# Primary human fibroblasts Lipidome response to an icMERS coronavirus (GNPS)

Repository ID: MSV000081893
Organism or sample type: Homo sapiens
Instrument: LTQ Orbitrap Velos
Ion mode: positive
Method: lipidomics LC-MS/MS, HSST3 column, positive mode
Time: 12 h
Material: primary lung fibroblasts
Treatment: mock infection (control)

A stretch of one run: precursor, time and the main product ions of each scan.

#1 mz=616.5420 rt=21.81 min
140.1209 / 3
462.5334 / 2
475.5159 / 7
476.4975 / 26
477.5139 / 9
501.6022 / 2
502.5393 / 27
503.5305 / 100
504.5155 / 37
600.6738 / 3

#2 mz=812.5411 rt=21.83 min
207.9675 / 35
454.4739 / 3
605.7001 / 27
627.6726 / 100
645.6196 / 4
714.7540 / 22
725.0002 / 3
725.8081 / 35
794.7847 / 8
795.7397 / 5

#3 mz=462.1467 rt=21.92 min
401.3550 / 7
406.3395 / 3
417.4342 / 3
418.3466 / 9
419.3867 / 7
427.4060 / 4
443.4473 / 9
444.4659 / 20
445.2356 / 100
453.6677 / 4

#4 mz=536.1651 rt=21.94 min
149.0445 / 49
167.0550 / 16
221.0836 / 10
223.0629 / 9
281.0504 / 57
299.0610 / 100
341.0169 / 8
344.9753 / 20
359.0277 / 16
415.0354 / 45

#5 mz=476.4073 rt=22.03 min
209.2052 / 6
321.3865 / 8
363.3639 / 7
364.3117 / 100
365.3682 / 20
403.2585 / 6
420.4040 / 11
441.3750 / 5
458.4108 / 20
459.3546 / 46

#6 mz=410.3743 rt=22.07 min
337.2792 / 5
351.3631 / 8
352.4219 / 12
354.3465 / 11
366.3482 / 6
369.1943 / 55
374.4569 / 7
378.4418 / 5
392.4103 / 100
393.4294 / 52

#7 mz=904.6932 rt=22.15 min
173.1471 / 5
231.2118 / 17
233.2508 / 6
289.0972 / 10
291.3235 / 5
347.3261 / 7
407.4334 / 5
599.6198 / 5
886.5824 / 13
887.7994 / 100

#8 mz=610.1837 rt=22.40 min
149.0444 / 17
221.0835 / 24
239.0940 / 16
281.0503 / 12
285.0087 / 28
299.0608 / 21
355.0687 / 100
400.9834 / 10
415.0351 / 10
418.9940 / 8

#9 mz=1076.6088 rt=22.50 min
283.2322 / 100
736.3551 / 7
856.7114 / 7
877.6647 / 9
962.7017 / 6
978.7825 / 6
1058.1097 / 6
1059.1135 / 13
1059.8309 / 20
1076.6187 / 20

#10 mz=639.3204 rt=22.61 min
369.1921 / 11
433.2755 / 3
527.3009 / 2
555.3674 / 1
581.5080 / 1
583.3396 / 28
611.3992 / 100
612.1891 / 2
621.4603 / 7

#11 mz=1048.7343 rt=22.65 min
309.2897 / 47
335.3740 / 4
353.2943 / 8
441.4083 / 4
485.3599 / 3
529.5725 / 3
573.3582 / 3
723.5634 / 4
987.7375 / 3
1031.8007 / 100

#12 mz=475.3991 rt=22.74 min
209.1971 / 3
321.2990 / 25
363.3202 / 100
364.2758 / 3
401.2719 / 1
403.4141 / 8
419.3683 / 7
457.4237 / 7
458.3177 / 3
460.4217 / 20

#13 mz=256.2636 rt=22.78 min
158.1717 / 3
195.1663 / 5
197.2014 / 4
210.2525 / 5
220.2091 / 25
221.1643 / 5
228.8360 / 3
238.2192 / 75
239.1942 / 42
256.2597 / 100

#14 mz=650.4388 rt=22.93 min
184.0214 / 100
307.2570 / 5
496.4841 / 2
538.5468 / 2
552.5019 / 2
574.3321 / 2
587.4741 / 2
592.5239 / 3
632.6098 / 7
633.5915 / 18

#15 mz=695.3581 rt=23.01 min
563.4277 / 12
635.5806 / 20
637.4338 / 15
639.4097 / 19
660.6047 / 19
664.6831 / 12
676.5839 / 21
677.5883 / 100
678.7169 / 29
687.1395 / 23

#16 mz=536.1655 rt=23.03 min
149.0444 / 63
167.0550 / 19
221.0834 / 10
223.0629 / 8
225.0421 / 9
281.0504 / 58
299.0609 / 100
344.9753 / 33
359.0275 / 14
415.0351 / 14

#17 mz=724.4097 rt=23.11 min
625.6639 / 12
637.4147 / 23
664.4990 / 11
665.5765 / 14
674.6278 / 11
675.6422 / 14
689.5994 / 15
705.8143 / 23
706.5571 / 100
707.5717 / 45

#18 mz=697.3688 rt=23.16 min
102.1276 / 4
106.8823 / 3
376.2592 / 9
393.0860 / 6
525.1790 / 22
577.5085 / 3
581.2396 / 100
582.2421 / 7
637.3021 / 22
659.2825 / 17

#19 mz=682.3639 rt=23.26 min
147.1162 / 2
184.0729 / 2
239.0458 / 2
295.1076 / 2
337.0226 / 13
393.0848 / 23
469.1149 / 7
525.1781 / 47
581.2401 / 100
637.3020 / 10

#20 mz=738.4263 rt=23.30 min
283.3432 / 55
284.2253 / 34
637.5137 / 93
664.3876 / 36
678.5334 / 30
680.7024 / 24
682.3312 / 32
703.6101 / 25
720.4626 / 100
721.6732 / 62

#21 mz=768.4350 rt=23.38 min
627.6489 / 55
637.6730 / 29
659.5454 / 52
660.4109 / 33
670.7793 / 28
709.7269 / 27
733.6027 / 37
750.5740 / 70
751.6400 / 100
760.1307 / 40

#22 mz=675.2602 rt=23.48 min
184.1303 / 25
543.5214 / 16
562.5764 / 11
615.5120 / 18
617.5479 / 16
639.5934 / 17
656.6870 / 32
657.6557 / 100
658.6979 / 20
666.3727 / 22

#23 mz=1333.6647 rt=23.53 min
539.3137 / 41
548.4739 / 61
792.6411 / 78
941.1862 / 55
1037.4042 / 57
1075.0311 / 53
1132.5796 / 65
1196.3351 / 73
1215.0425 / 100
1263.8362 / 53

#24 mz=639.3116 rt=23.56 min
338.0255 / 3
393.0850 / 4
394.0883 / 7
395.0904 / 7
471.1220 / 2
526.1822 / 13
527.1843 / 30
582.2441 / 21
583.2469 / 100
639.3094 / 17

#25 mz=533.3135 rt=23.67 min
102.0916 / 38
265.1745 / 23
311.2934 / 71
312.2969 / 61
377.3019 / 35
378.3033 / 22
379.3194 / 22
419.3003 / 21
420.3019 / 100
421.3125 / 39

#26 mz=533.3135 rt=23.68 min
421.4164 / 27
459.4280 / 11
473.3396 / 18
475.4760 / 18
487.5456 / 10
489.4664 / 11
514.5131 / 9
515.4643 / 100
516.5188 / 24
524.9044 / 15

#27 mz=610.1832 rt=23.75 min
149.0443 / 16
221.0834 / 26
239.0939 / 17
281.0503 / 12
285.0087 / 28
292.2010 / 15
299.0608 / 21
355.0686 / 100
400.9834 / 11
415.0352 / 10

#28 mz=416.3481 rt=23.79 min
297.3417 / 100
298.3442 / 5
328.1503 / 7
339.3310 / 7
353.3049 / 8
355.7184 / 6
357.3213 / 6
381.2387 / 12
398.4283 / 27
399.4216 / 66

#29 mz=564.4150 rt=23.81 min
424.3932 / 3
462.5270 / 2
480.4150 / 100
481.4021 / 14
504.5280 / 1
505.4048 / 1
508.3977 / 42
509.4574 / 6
546.3198 / 6
547.4401 / 5

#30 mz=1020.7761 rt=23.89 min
231.1318 / 21
233.1404 / 10
289.3350 / 10
347.2158 / 16
349.3331 / 9
405.4010 / 12
407.3372 / 11
465.3839 / 9
1002.6941 / 12
1003.8644 / 100

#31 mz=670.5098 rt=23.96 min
283.2861 / 33
284.0065 / 1
415.4248 / 2
609.6683 / 1
612.8995 / 1
614.3901 / 10
635.6068 / 1
652.6670 / 5
653.6086 / 100
654.4962 / 2

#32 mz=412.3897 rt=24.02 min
283.3189 / 8
301.2627 / 9
352.2455 / 18
353.2692 / 11
354.4179 / 25
370.2169 / 8
376.4572 / 10
380.1740 / 10
394.3416 / 100
395.2901 / 77

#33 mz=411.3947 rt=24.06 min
281.2147 / 10
323.2503 / 16
351.2864 / 23
353.2976 / 8
355.2759 / 15
369.1597 / 31
375.3098 / 10
379.3288 / 11
393.3425 / 100
394.3009 / 32

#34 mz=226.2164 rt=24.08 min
141.1625 / 13
142.0593 / 5
155.1485 / 7
164.1448 / 5
166.1384 / 56
167.1692 / 100
168.2020 / 8
180.2215 / 8
208.2141 / 52
209.2191 / 27

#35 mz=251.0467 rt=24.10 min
149.1558 / 6
167.1287 / 5
175.0870 / 15
191.2141 / 11
193.2446 / 11
205.1808 / 14
209.1318 / 13
215.1873 / 14
233.1994 / 100
233.9684 / 7

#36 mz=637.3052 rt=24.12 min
147.1166 / 2
239.0464 / 1
337.0232 / 6
393.0856 / 16
469.1166 / 4
525.1793 / 38
581.2409 / 100
637.3033 / 14

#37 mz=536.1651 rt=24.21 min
149.0444 / 59
167.0549 / 18
221.0836 / 11
223.0628 / 8
225.0420 / 7
281.0504 / 56
299.0610 / 100
344.9752 / 32
359.0276 / 13
415.0351 / 19

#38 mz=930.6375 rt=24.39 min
235.1353 / 2
273.3289 / 3
309.3293 / 100
310.3574 / 3
335.3848 / 4
353.4077 / 9
441.4106 / 5
895.6422 / 2
912.6876 / 10
913.7067 / 21

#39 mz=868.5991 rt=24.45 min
227.1880 / 100
309.2787 / 11
431.3206 / 4
475.5334 / 4
487.4389 / 4
683.8057 / 5
781.7460 / 6
808.5557 / 3
850.7764 / 11
851.7002 / 68

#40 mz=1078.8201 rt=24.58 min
101.0957 / 7
115.0746 / 14
115.1114 / 52
117.0906 / 60
147.0941 / 5
167.0326 / 6
173.1529 / 100
175.1318 / 9
205.2542 / 5
967.9697 / 5

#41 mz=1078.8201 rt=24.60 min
231.1757 / 13
289.2530 / 12
291.2468 / 8
347.3633 / 19
483.4851 / 8
541.4489 / 8
715.6886 / 9
1004.6479 / 8
1060.6232 / 17
1061.9442 / 100

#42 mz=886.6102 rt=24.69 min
235.0075 / 2
309.3375 / 100
310.2198 / 4
335.3759 / 4
441.3668 / 6
630.3735 / 2
826.8495 / 2
850.5720 / 2
868.6954 / 5
869.7949 / 12

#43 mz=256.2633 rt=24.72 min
123.0803 / 6
128.1146 / 5
196.1534 / 17
203.2479 / 30
210.1852 / 7
214.1359 / 21
221.2299 / 45
238.0957 / 69
239.1751 / 100
239.9271 / 6

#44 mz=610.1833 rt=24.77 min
149.0445 / 19
221.0836 / 28
239.0942 / 19
281.0504 / 14
285.0090 / 37
299.0611 / 25
355.0691 / 100
400.9839 / 12
415.0353 / 10
418.9943 / 9

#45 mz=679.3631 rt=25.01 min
184.0862 / 44
423.2219 / 14
491.4267 / 10
505.3936 / 8
619.5497 / 9
621.4281 / 22
633.6220 / 7
660.7556 / 15
661.5447 / 100
662.6210 / 72

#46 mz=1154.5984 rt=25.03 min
872.6577 / 17
876.7821 / 27
1038.6290 / 16
1067.8323 / 41
1069.8358 / 17
1116.9060 / 21
1118.4188 / 36
1124.4252 / 19
1136.8307 / 100
1137.7244 / 73

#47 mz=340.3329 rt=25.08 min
256.3091 / 14
266.1977 / 12
278.2438 / 12
279.3214 / 10
280.2840 / 90
281.3417 / 17
298.3423 / 42
304.3709 / 35
312.2526 / 100
325.1488 / 14

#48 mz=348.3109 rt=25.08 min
95.0855 / 55
109.1008 / 72
113.0594 / 64
123.0797 / 53
164.1070 / 47
165.0900 / 72
330.1777 / 42
330.2033 / 47
330.2784 / 100
330.3126 / 45

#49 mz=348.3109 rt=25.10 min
89.1251 / 16
133.1021 / 17
151.0894 / 75
152.0591 / 26
285.2979 / 13
291.3332 / 10
303.1992 / 12
313.1998 / 32
330.2704 / 100
331.1596 / 93

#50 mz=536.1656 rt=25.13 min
149.0446 / 49
167.0551 / 14
221.0837 / 10
223.0630 / 10
281.0506 / 56
299.0612 / 100
341.0172 / 8
344.9756 / 20
359.0278 / 15
415.0357 / 46

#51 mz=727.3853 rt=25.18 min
146.9823 / 10
184.0727 / 33
369.1828 / 27
543.3990 / 12
543.4936 / 10
557.2066 / 10
606.5501 / 7
613.2662 / 79
667.4757 / 6
669.3282 / 100

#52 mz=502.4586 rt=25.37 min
251.2202 / 5
281.1100 / 5
363.3720 / 42
377.2111 / 17
389.4233 / 8
390.4240 / 100
391.4301 / 11
484.4554 / 11
485.4548 / 44
494.0027 / 4

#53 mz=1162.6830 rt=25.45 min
106.8863 / 30
199.1694 / 93
227.2007 / 100
228.2027 / 35
277.8608 / 31
361.8612 / 30
506.6841 / 34
619.9844 / 29
900.1354 / 35
1159.5559 / 57

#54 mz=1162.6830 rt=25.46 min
457.4268 / 23
906.5765 / 30
1039.5078 / 26
1042.4343 / 25
1075.8557 / 57
1077.9829 / 38
1091.9623 / 45
1103.7075 / 56
1145.0516 / 100
1145.9708 / 90

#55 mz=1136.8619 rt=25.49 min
291.3081 / 7
347.1739 / 6
349.3441 / 6
521.3456 / 6
541.6335 / 7
637.7644 / 5
872.0361 / 5
1119.0939 / 21
1120.0254 / 100
1120.6548 / 5

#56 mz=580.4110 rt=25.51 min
376.3287 / 3
440.4048 / 2
478.4930 / 2
495.5134 / 2
496.4701 / 100
497.5522 / 3
524.4518 / 22
525.3282 / 9
562.6080 / 3
571.4435 / 2

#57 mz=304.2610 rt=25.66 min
191.1405 / 8
209.2443 / 11
219.2663 / 10
244.1385 / 14
246.2672 / 11
251.2693 / 15
260.2452 / 9
269.0165 / 26
286.3139 / 100
287.1625 / 75

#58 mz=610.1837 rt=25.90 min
149.0444 / 15
221.0835 / 26
239.0940 / 16
281.0503 / 12
285.0088 / 28
299.0609 / 21
355.0687 / 100
400.9835 / 10
415.0353 / 11
418.9942 / 7

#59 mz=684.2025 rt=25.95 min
149.0445 / 42
167.0549 / 14
221.0836 / 30
225.0422 / 41
239.0943 / 22
285.0088 / 35
299.0610 / 22
341.0169 / 48
355.0690 / 30
359.0275 / 100

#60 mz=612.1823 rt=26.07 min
149.0445 / 24
221.0837 / 26
239.0941 / 18
285.0088 / 27
287.0056 / 20
299.0611 / 20
301.0580 / 14
355.0689 / 59
356.0695 / 38
357.0666 / 100
